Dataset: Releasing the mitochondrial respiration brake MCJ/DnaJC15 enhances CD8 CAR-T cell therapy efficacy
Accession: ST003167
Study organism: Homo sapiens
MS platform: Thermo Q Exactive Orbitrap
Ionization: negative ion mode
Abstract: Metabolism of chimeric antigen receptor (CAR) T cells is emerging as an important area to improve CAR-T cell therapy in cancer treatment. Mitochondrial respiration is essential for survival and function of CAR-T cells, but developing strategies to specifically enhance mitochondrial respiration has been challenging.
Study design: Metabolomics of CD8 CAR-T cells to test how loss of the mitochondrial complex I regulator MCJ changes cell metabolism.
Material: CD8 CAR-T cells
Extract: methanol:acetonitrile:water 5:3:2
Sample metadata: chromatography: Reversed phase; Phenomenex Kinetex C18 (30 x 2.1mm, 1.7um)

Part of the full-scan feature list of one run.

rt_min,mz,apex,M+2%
0.53,225.110,2.2e4,-
0.53,243.033,1.9e4,-
0.53,253.144,1.5e4,-
0.53,329.233,1.3e4,-
0.53,211.095,1.2e4,-
0.53,241.144,8.3e3,-
0.54,239.077,1.3e5,7
0.54,151.039,2.5e4,-
0.54,160.934,2.2e4,-
0.54,623.724,1.5e4,-
0.54,213.149,1.2e4,-
0.54,299.044,1.1e4,-
0.54,187.133,1.0e4,-
0.54,240.076,8.1e3,-
0.54,285.207,7.1e3,-
0.54,149.060,6.8e3,-
0.54,221.066,6.8e3,-
0.55,130.086,2.1e5,-
0.55,150.001,1.9e5,-
0.55,116.919,1.7e5,-
0.55,152.034,1.3e5,-
0.55,313.083,6.4e4,-
0.55,117.918,3.8e4,-
0.55,221.154,1.4e4,-
0.55,285.083,1.2e4,-
0.55,299.099,1.0e4,-
0.55,115.925,7.0e3,-
0.56,157.122,2.4e5,-
0.56,87.007,6.4e4,-
0.56,239.129,3.0e4,-
0.56,338.839,3.0e4,-
0.56,195.138,2.6e4,-
0.56,227.165,2.3e4,-
0.56,336.843,2.0e4,-
0.56,165.055,1.9e4,-
0.56,266.905,1.7e4,-
0.56,340.836,1.7e4,-
0.56,268.902,1.1e4,-
0.56,253.093,9.4e3,-
0.56,167.835,8.3e3,-
0.56,161.099,8.2e3,-
0.56,237.098,7.5e3,-
0.56,169.122,6.9e3,-
0.56,166.050,3.0e4,-
0.56,179.070,1.7e4,-
0.56,211.127,8.4e3,-
0.56,202.965,7.2e3,-
0.57,223.028,9.1e4,-
0.57,239.059,6.2e4,-
0.57,92.926,3.1e4,-
0.57,193.086,2.0e4,-
0.57,177.091,1.2e4,-
0.57,207.138,7.3e3,-
0.58,265.148,2.3e5,-
0.58,171.138,9.4e4,-
0.58,223.133,5.3e4,-
0.58,191.107,5.1e4,-
0.58,99.924,5.0e4,-
0.58,131.943,5.0e4,-
0.58,211.133,4.0e4,-
0.58,180.066,2.4e4,-
0.58,115.915,1.1e4,-
0.58,128.009,8.6e3,-
0.58,270.207,8.5e3,-
0.59,130.943,4.5e5,-
0.59,297.153,2.2e5,-
0.59,136.890,2.0e5,-
0.59,473.218,1.3e5,-
0.59,132.899,3.0e4,-
0.59,128.948,2.5e4,-
0.59,269.212,2.3e4,-
0.59,132.941,1.5e4,-
0.59,185.154,1.4e4,-
0.59,271.228,1.1e4,-
0.60,89.023,1.8e6,-
0.60,311.169,3.7e5,-
0.60,200.858,8.8e4,-
0.60,117.918,5.2e4,-
0.60,127.014,5.1e4,-
0.60,313.078,4.9e4,-
0.60,309.174,2.4e4,-
0.60,201.858,1.8e4,-
0.60,115.915,1.4e4,-
0.60,225.149,1.1e4,-
0.60,365.164,1.0e4,-
0.60,230.869,9.3e3,-
0.60,295.228,6.9e3,-
0.61,325.184,3.5e5,-
0.61,75.007,1.1e5,-
0.61,233.154,3.5e4,-
0.61,199.170,2.5e4,-
0.61,293.179,2.2e4,-
0.61,142.943,1.5e4,-
0.61,198.864,9.4e3,-
0.62,339.200,1.3e5,-
0.62,113.925,9.2e4,-
0.62,131.089,5.2e4,-
0.62,113.023,2.1e4,-
0.62,114.018,2.0e4,-
0.62,297.243,1.8e4,-
